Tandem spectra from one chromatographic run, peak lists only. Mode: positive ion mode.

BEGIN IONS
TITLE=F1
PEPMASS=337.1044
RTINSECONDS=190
133.082 37
151.063 37
153.088 31
208.979 27
227.084 27
242.964 33
247.003 34
247.065 21
265.020 37
271.988 40
280.016 8
286.982 27
289.060 23
292.127 27
293.069 27
303.147 33
312.174 8
312.782 11
313.197 35
319.037 19
319.282 25
321.727 12
337.106 100
END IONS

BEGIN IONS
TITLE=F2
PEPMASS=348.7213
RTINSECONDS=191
89.059 100
90.049 12
121.027 22
133.084 45
155.096 78
177.114 44
199.123 52
200.207 46
201.173 41
212.993 50
230.990 28
285.170 38
296.181 53
318.192 49
329.349 35
331.021 26
340.203 54
340.716 36
END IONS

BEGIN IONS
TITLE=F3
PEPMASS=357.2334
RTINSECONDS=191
89.059 100
116.875 44
155.094 25
166.088 32
181.989 20
189.086 8
221.132 25
237.994 27
254.146 44
272.063 27
278.100 23
294.248 28
340.210 34
340.705 24
351.196 33
355.271 22
355.343 21
END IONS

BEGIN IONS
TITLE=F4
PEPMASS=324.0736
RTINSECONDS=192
121.027 40
155.907 37
166.081 30
171.053 59
194.998 52
197.055 45
198.971 44
199.078 38
209.011 54
212.047 34
225.061 40
229.195 39
230.997 92
245.026 39
257.057 50
263.098 29
266.063 37
266.099 68
275.154 39
289.196 38
309.048 100
309.787 10
310.042 49
322.369 26
END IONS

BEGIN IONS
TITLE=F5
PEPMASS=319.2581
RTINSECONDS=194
80.949 12
107.068 11
186.110 15
203.938 8
210.932 14
214.178 100
215.185 40
216.030 5
229.222 12
250.854 10
257.871 5
259.092 13
293.171 12
300.177 6
303.316 18
319.258 52
END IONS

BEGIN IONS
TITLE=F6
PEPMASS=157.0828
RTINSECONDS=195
106.989 15
111.967 12
113.034 15
119.960 9
124.046 14
139.109 7
144.045 13
157.082 100
END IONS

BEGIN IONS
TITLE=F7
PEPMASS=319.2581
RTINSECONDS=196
135.006 15
149.963 17
151.092 11
170.150 22
171.149 19
173.925 5
213.989 14
214.177 100
215.180 22
215.960 7
228.062 5
250.933 16
261.137 10
274.172 19
279.046 13
293.165 15
296.900 16
303.161 15
310.133 11
319.258 64
END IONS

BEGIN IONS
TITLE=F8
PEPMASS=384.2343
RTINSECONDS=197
89.060 49
97.064 43
102.069 53
132.074 49
133.083 100
155.099 43
162.008 29
177.116 52
178.002 21
204.890 28
208.135 56
221.135 46
237.997 55
246.166 47
250.106 37
251.125 51
273.225 39
326.020 40
331.224 35
342.134 46
343.139 40
351.154 51
362.230 51
365.176 51
367.264 31
372.936 26
373.812 20
384.239 43
END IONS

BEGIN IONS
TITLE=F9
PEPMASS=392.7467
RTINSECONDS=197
133.085 100
133.906 23
149.024 43
167.026 40
173.108 46
177.113 88
182.088 39
195.123 40
199.122 44
200.123 28
202.917 37
214.184 28
221.135 44
243.153 46
279.847 23
285.166 32
295.190 30
295.935 23
303.836 37
325.134 39
327.159 37
347.182 25
353.217 27
354.171 30
371.226 27
377.318 23
381.178 39
384.231 35
END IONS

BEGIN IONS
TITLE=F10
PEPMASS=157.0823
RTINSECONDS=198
87.939 20
106.985 20
112.055 16
116.070 24
157.082 100
END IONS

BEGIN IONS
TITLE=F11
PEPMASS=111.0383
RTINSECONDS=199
87.006 91
88.021 67
97.039 100
99.011 67
100.035 85
END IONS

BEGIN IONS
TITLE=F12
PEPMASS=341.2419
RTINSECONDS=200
103.078 30
153.125 29
163.075 25
201.052 22
243.091 17
249.157 22
257.137 21
260.136 19
268.041 22
291.075 18
309.196 19
321.185 27
323.214 28
324.224 16
339.100 17
341.244 100
END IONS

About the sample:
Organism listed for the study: Homo sapiens
MS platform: maXis
Study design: Personal beauty products brought in by volunteers were analysed by LC-MS/MS to catalogue ingredients that later appear on skin. The products were sampled before the study (T0) and when volunteers returned to their normal routine (weeks 7-9). Each run is one product from one volunteer.
Material: personal beauty product
Method: UPLC-Q-TOF maXis positive mode
Data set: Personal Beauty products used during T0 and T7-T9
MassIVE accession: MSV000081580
